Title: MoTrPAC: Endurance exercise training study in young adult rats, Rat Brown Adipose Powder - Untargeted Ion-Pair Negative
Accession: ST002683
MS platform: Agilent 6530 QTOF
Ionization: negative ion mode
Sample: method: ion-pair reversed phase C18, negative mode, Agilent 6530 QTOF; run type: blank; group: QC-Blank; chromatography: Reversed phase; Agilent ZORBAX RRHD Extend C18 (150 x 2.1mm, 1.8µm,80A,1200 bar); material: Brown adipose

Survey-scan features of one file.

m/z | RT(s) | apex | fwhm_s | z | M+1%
202.987 | 294 | 1.3e3 | 7 | - | -
580.916 | 294 | 1.2e3 | 8 | - | -
531.919 | 295 | 2.9e3 | 120 | - | -
382.011 | 295 | 1.8e3 | 7 | - | -
552.885 | 295 | 1.5e3 | 31 | - | -
628.872 | 295 | 1.5e3 | 19 | - | -
550.887 | 295 | 1.4e3 | 37 | - | -
560.892 | 295 | 1.3e3 | 31 | - | -
581.858 | 295 | 1.2e3 | 8 | - | -
683.823 | 296 | 1.6e3 | 33 | - | -
667.858 | 296 | 1.3e3 | 18 | - | -
433.939 | 296 | 1.2e3 | 11 | - | -
367.915 | 297 | 2.9e3 | 103 | - | -
613.921 | 297 | 1.8e3 | 10 | - | -
556.863 | 297 | 1.4e3 | 14 | - | -
570.924 | 297 | 1.3e3 | 9 | - | -
587.000 | 297 | 1.3e3 | 36 | - | -
468.888 | 297 | 1.2e3 | 10 | - | -
518.948 | 298 | 1.3e3 | 9 | - | -
425.922 | 298 | 1.3e3 | 78 | - | -
512.940 | 298 | 1.3e3 | 19 | - | -
540.969 | 299 | 1.6e3 | 29 | - | -
629.925 | 299 | 1.6e3 | 16 | - | -
769.910 | 299 | 1.5e3 | 45 | - | -
399.984 | 299 | 1.3e3 | 13 | - | -
647.895 | 300 | 1.6e3 | 50 | - | -
533.950 | 300 | 1.2e3 | 24 | - | -
484.905 | 301 | 1.7e3 | 62 | - | -
480.881 | 301 | 1.5e3 | 64 | - | -
562.882 | 301 | 1.5e3 | 15 | - | -
583.853 | 301 | 1.4e3 | 15 | - | -
672.863 | 301 | 1.2e3 | 10 | - | -
505.870 | 302 | 1.7e3 | 56 | - | -
462.926 | 302 | 1.3e3 | 11 | - | -
652.903 | 302 | 1.3e3 | 10 | - | -
704.903 | 303 | 1.5e3 | 8 | - | -
668.936 | 303 | 1.4e3 | 28 | - | -
613.982 | 303 | 1.3e3 | 17 | - | -
505.935 | 304 | 1.5e3 | 76 | - | -
708.876 | 304 | 1.4e3 | 22 | - | -
732.933 | 304 | 1.2e3 | 7 | - | -
449.971 | 304 | 1.2e3 | 7 | - | -
407.855 | 305 | 1.4e3 | 12 | - | -
292.992 | 305 | 1.3e3 | 39 | - | -
735.919 | 305 | 1.2e3 | 4 | - | -
558.961 | 306 | 2.1e3 | 39 | - | -
665.861 | 306 | 1.7e3 | 34 | - | -
537.997 | 306 | 1.6e3 | 39 | - | -
734.923 | 306 | 1.3e3 | 6 | - | -
610.903 | 307 | 1.3e3 | 12 | - | -
400.979 | 308 | 2.2e3 | 48 | - | -
199.851 | 308 | 2.0e3 | 53 | - | -
230.870 | 308 | 1.4e3 | 17 | - | -
650.928 | 308 | 1.4e3 | 21 | - | -
517.964 | 309 | 2.1e3 | 108 | - | -
510.934 | 309 | 2.1e3 | 26 | - | -
603.804 | 309 | 1.4e3 | 5 | - | -
689.904 | 309 | 1.4e3 | 23 | - | -
831.877 | 309 | 1.2e3 | 8 | - | -
514.955 | 310 | 1.6e3 | 18 | - | -
483.891 | 310 | 1.6e3 | 40 | - | -
578.928 | 310 | 1.5e3 | 10 | - | -
513.944 | 310 | 1.4e3 | 33 | - | -
667.846 | 310 | 1.4e3 | 16 | - | -
660.848 | 310 | 1.4e3 | 8 | - | -
527.910 | 310 | 1.4e3 | 8 | - | -
616.925 | 311 | 1.9e3 | 26 | - | -
443.816 | 311 | 1.6e3 | 8 | - | -
586.935 | 311 | 1.5e3 | 10 | - | -
610.913 | 312 | 1.9e3 | 18 | - | -
525.900 | 312 | 1.6e3 | 25 | - | -
749.928 | 312 | 1.5e3 | 49 | - | -
591.939 | 312 | 1.5e3 | 46 | - | -
507.866 | 312 | 1.4e3 | 19 | - | -
618.914 | 313 | 1.9e3 | 5 | - | -
553.936 | 313 | 1.7e3 | 8 | - | -
705.896 | 313 | 1.3e3 | 7 | - | -
502.936 | 313 | 1.3e3 | 15 | - | -
698.946 | 313 | 1.2e3 | 8 | - | -
431.942 | 314 | 2.0e3 | 40 | - | -
729.895 | 314 | 1.7e3 | 22 | - | -
528.910 | 314 | 1.4e3 | 23 | - | -
747.863 | 314 | 1.3e3 | 30 | - | -
583.860 | 314 | 1.3e3 | 16 | - | -
305.023 | 315 | 2.1e3 | 32 | - | -
752.896 | 315 | 1.4e3 | 13 | - | -
448.917 | 315 | 1.4e3 | 33 | - | -
647.885 | 315 | 1.4e3 | 8 | - | -
583.848 | 315 | 1.3e3 | 7 | - | -
711.908 | 315 | 1.3e3 | 16 | - | -
532.923 | 316 | 2.1e3 | 63 | - | -
613.979 | 316 | 1.3e3 | 9 | - | -
550.953 | 316 | 1.3e3 | 20 | - | -
613.918 | 316 | 1.3e3 | 16 | - | -
590.866 | 316 | 1.2e3 | 6 | - | -
630.865 | 316 | 1.2e3 | 20 | - | -
531.979 | 317 | 1.9e3 | 67 | - | -
445.923 | 317 | 1.5e3 | 26 | - | -
618.923 | 317 | 1.5e3 | 15 | - | -
634.921 | 317 | 1.5e3 | 17 | - | -
